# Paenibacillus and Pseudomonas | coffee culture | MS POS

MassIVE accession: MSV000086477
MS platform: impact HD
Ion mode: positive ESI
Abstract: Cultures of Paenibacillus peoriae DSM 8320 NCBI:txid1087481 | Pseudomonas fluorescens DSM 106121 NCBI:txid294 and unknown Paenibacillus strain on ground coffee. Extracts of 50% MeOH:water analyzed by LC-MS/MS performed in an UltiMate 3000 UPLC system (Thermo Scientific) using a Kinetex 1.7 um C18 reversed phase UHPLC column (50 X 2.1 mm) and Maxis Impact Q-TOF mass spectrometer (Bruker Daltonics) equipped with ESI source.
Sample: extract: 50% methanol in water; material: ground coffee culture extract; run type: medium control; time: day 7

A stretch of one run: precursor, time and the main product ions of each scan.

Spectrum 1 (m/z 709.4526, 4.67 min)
[394.224,100.0] / [295.149,86.1] / [465.265,46.0] / [395.228,24.6] / [72.030,18.5] / [185.099,13.0] / [296.152,12.9] / [157.099,12.7] / [183.082,12.0] / [466.269,10.3] / [366.228,9.0] / [254.127,8.6] / [171.082,8.4] / [86.049,8.3]

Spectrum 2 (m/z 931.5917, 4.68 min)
[931.592,100.0] / [377.170,6.9] / [438.289,3.9] / [325.199,3.9] / [928.564,3.8] / [378.174,2.9] / [439.293,2.8] / [818.507,2.5] / [929.566,1.8] / [927.561,1.8] / [86.048,1.5] / [326.201,1.5] / [155.047,1.2] / [819.510,1.0]

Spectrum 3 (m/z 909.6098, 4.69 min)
[576.375,100.0] / [295.185,88.8] / [477.302,80.7] / [665.425,78.4] / [394.260,72.9] / [495.313,48.1] / [182.088,46.9] / [577.377,34.0] / [594.385,33.8] / [666.428,30.7] / [478.304,24.9] / [296.188,16.0] / [395.263,15.2] / [496.317,15.0]

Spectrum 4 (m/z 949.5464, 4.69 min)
[949.546,100.0] / [947.564,10.0] / [320.146,7.8] / [424.310,7.5] / [377.170,5.1] / [311.216,5.1] / [438.288,2.9] / [519.350,2.8] / [537.398,2.6] / [403.259,2.5] / [378.175,2.2] / [516.350,2.1] / [946.573,2.1] / [425.315,2.1]

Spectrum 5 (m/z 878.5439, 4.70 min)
[878.543,100.0] / [731.469,6.7] / [732.474,2.7] / [876.525,2.3] / [311.216,1.6] / [425.312,1.3] / [312.219,1.1] / [424.307,1.1] / [320.144,1.0] / [733.475,0.8] / [321.150,0.7] / [426.318,0.6] / [876.443,0.5] / [538.403,0.5]

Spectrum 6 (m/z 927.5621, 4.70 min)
[377.171,100.0] / [927.561,96.9] / [438.289,56.1] / [665.425,47.7] / [325.197,46.1] / [576.375,39.1] / [267.187,28.0] / [477.301,27.3] / [295.184,24.9] / [394.260,24.4] / [495.313,20.8] / [378.173,20.4] / [594.385,19.1] / [551.377,17.4]

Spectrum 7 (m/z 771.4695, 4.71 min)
[320.146,100.0] / [321.149,19.3] / [339.215,18.7] / [155.048,18.3] / [86.049,15.7] / [223.083,5.2] / [433.238,5.0] / [70.014,4.6] / [340.218,4.4] / [452.305,4.3]

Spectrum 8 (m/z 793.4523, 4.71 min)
[793.453,100.0] / [646.379,17.6] / [647.384,5.8] / [791.474,3.3] / [320.145,1.9] / [337.260,1.7] / [321.148,1.2] / [648.388,1.1] / [342.128,1.0] / [477.298,0.8] / [548.341,0.8]

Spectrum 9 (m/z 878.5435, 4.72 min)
[878.544,100.0] / [876.497,10.2] / [731.470,6.1] / [732.477,2.4] / [311.217,1.9] / [320.145,1.9] / [591.370,1.5] / [425.310,1.4] / [875.473,1.1] / [424.308,1.1] / [875.521,1.1] / [261.138,1.1] / [86.049,1.0] / [312.220,1.0]

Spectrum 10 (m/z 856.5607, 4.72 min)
[311.217,100.0] / [424.309,82.7] / [320.145,52.8] / [425.314,22.8] / [537.398,21.3] / [312.221,18.0] / [86.049,15.9] / [321.147,9.7] / [155.048,9.4] / [227.151,9.2] / [403.189,7.7] / [538.400,7.7] / [433.238,6.6] / [198.121,6.0]

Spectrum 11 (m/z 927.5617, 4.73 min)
[927.561,100.0] / [377.171,35.7] / [438.289,20.7] / [325.198,15.6] / [665.427,15.5] / [576.374,13.9] / [267.187,12.0] / [394.261,9.7] / [295.185,9.4] / [925.518,8.8] / [477.301,7.9] / [378.174,7.7] / [495.315,6.8] / [439.291,5.9]

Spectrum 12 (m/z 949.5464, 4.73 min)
[949.546,100.0] / [377.172,22.4] / [947.567,9.5] / [320.146,8.4] / [235.120,6.9] / [378.175,5.4] / [348.215,5.0] / [591.370,4.9] / [461.306,4.9] / [438.289,4.3] / [155.048,4.2] / [424.310,3.9] / [325.195,3.8] / [403.186,3.7]

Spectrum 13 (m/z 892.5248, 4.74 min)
[892.525,100.0] / [745.451,7.5] / [746.454,2.8] / [320.146,1.4] / [325.198,1.0] / [438.290,0.9] / [439.292,0.9] / [321.149,0.7] / [747.457,0.7] / [326.201,0.6] / [477.300,0.6] / [182.087,0.5]

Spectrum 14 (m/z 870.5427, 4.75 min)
[438.289,100.0] / [320.146,91.5] / [325.198,81.1] / [551.379,25.9] / [439.293,25.3] / [86.049,19.6] / [321.148,16.1] / [319.162,14.3] / [326.201,13.9] / [155.048,12.1] / [433.237,9.6] / [552.382,8.8] / [297.201,8.6] / [410.293,4.9]

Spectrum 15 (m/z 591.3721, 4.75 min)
[591.373,100.0] / [478.283,52.5] / [365.193,14.9] / [479.286,12.8] / [432.275,3.7] / [195.059,3.6] / [313.257,2.7] / [86.049,2.7] / [319.182,2.7] / [460.270,2.5] / [367.192,2.3] / [283.000,2.3] / [267.149,2.1]

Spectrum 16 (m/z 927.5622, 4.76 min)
[927.561,100.0] / [377.171,12.1] / [438.289,10.8] / [325.198,8.0] / [925.508,7.3] / [665.428,6.0] / [576.372,5.2] / [814.476,4.5] / [267.187,4.4] / [295.183,3.6] / [320.145,3.4] / [551.377,3.1] / [86.049,3.0] / [394.260,2.9]

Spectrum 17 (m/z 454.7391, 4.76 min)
[381.200,100.0] / [381.702,42.3] / [352.687,42.1] / [120.041,37.9] / [454.738,35.9] / [353.189,16.7] / [358.195,12.2] / [382.205,11.2] / [329.683,9.6] / [358.697,6.3] / [353.688,5.0] / [332.178,4.2]

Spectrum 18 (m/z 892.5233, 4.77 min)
[892.524,100.0] / [745.452,6.8] / [746.454,2.8] / [320.146,1.4] / [438.290,0.9] / [439.292,0.9] / [325.198,0.9] / [321.148,0.7] / [747.456,0.7] / [326.201,0.6]

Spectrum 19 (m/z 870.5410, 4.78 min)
[320.145,100.0] / [438.289,97.8] / [325.198,86.2] / [439.292,23.5] / [86.049,21.0] / [551.379,20.7] / [321.149,18.3] / [326.201,15.4] / [155.048,13.2] / [433.237,9.6] / [297.201,8.6] / [552.381,6.8] / [410.293,4.7]

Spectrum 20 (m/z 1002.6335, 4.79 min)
[669.399,100.0] / [570.327,88.0] / [758.450,79.4] / [487.287,71.3] / [388.212,67.0] / [588.338,48.9] / [670.403,40.2] / [687.410,35.0] / [759.453,33.8] / [275.120,28.8] / [571.330,23.3] / [1000.591,22.0] / [488.291,21.8] / [999.568,19.4]

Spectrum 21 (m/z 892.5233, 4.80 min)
[892.524,100.0] / [745.452,7.8] / [320.145,4.8] / [746.455,3.0] / [235.121,2.5] / [461.307,2.3] / [348.215,2.0] / [321.149,1.4] / [574.392,1.1] / [439.294,1.0] / [325.195,0.8] / [462.311,0.8] / [438.289,0.7] / [326.198,0.7]

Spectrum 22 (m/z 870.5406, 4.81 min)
[320.146,100.0] / [438.289,97.7] / [325.198,88.5] / [439.293,25.7] / [86.049,25.6] / [551.378,23.6] / [321.148,17.6] / [326.200,16.9] / [155.048,13.9] / [433.237,10.8] / [297.200,10.2] / [552.380,7.3] / [410.293,5.3] / [319.162,5.2]

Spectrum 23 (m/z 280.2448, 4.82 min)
[184.045,100.0] / [95.040,88.3] / [81.020,65.8] / [104.064,40.4] / [124.961,40.1] / [105.026,36.3] / [112.947,35.2] / [133.064,32.5] / [109.060,29.0] / [83.037,26.8] / [107.041,23.3] / [216.953,22.5] / [136.893,22.4] / [190.933,22.4]

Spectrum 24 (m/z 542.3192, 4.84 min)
[483.243,100.0] / [104.063,29.2] / [484.247,25.1] / [146.946,20.8] / [542.319,15.0] / [337.260,13.0] / [86.049,4.8]

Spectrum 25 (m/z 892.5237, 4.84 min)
[892.524,100.0] / [320.145,10.1] / [745.451,6.9] / [235.121,5.8] / [461.306,5.0] / [348.215,4.7] / [746.456,2.3] / [462.303,2.1] / [321.149,1.9] / [349.204,1.8] / [542.317,1.6] / [520.335,1.5] / [155.047,1.3] / [574.397,1.2]

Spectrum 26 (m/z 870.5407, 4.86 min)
[320.146,100.0] / [438.289,98.9] / [325.197,86.9] / [86.049,25.7] / [439.294,24.5] / [551.378,22.4] / [321.148,21.9] / [155.048,15.2] / [326.201,14.7] / [297.200,11.6] / [433.237,9.0] / [552.382,7.8] / [542.321,4.6] / [410.289,4.2]

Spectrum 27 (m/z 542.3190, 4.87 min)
[483.243,100.0] / [104.063,28.3] / [484.247,26.8] / [146.947,22.1] / [542.320,14.5] / [337.260,14.1] / [86.049,4.9] / [485.249,4.3]

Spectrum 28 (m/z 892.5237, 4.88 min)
[892.523,100.0] / [320.145,10.3] / [745.451,6.8] / [477.302,6.4] / [235.121,5.8] / [461.306,5.8] / [295.183,5.6] / [348.217,5.1] / [182.088,4.2] / [746.454,3.0] / [351.213,2.8] / [464.305,2.4] / [576.377,2.4] / [462.307,2.1]

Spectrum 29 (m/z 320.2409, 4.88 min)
[209.138,100.0] / [320.240,79.8] / [277.209,8.2] / [210.143,7.2] / [318.226,6.1] / [194.113,5.9] / [196.057,4.8]

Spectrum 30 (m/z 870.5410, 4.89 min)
[320.146,100.0] / [325.197,87.3] / [438.289,82.4] / [551.379,21.6] / [439.292,21.6] / [86.049,18.0] / [321.149,17.5] / [326.200,13.5] / [155.048,12.0] / [433.238,8.6] / [552.379,7.7] / [297.199,7.3] / [542.316,6.4] / [410.292,5.9]
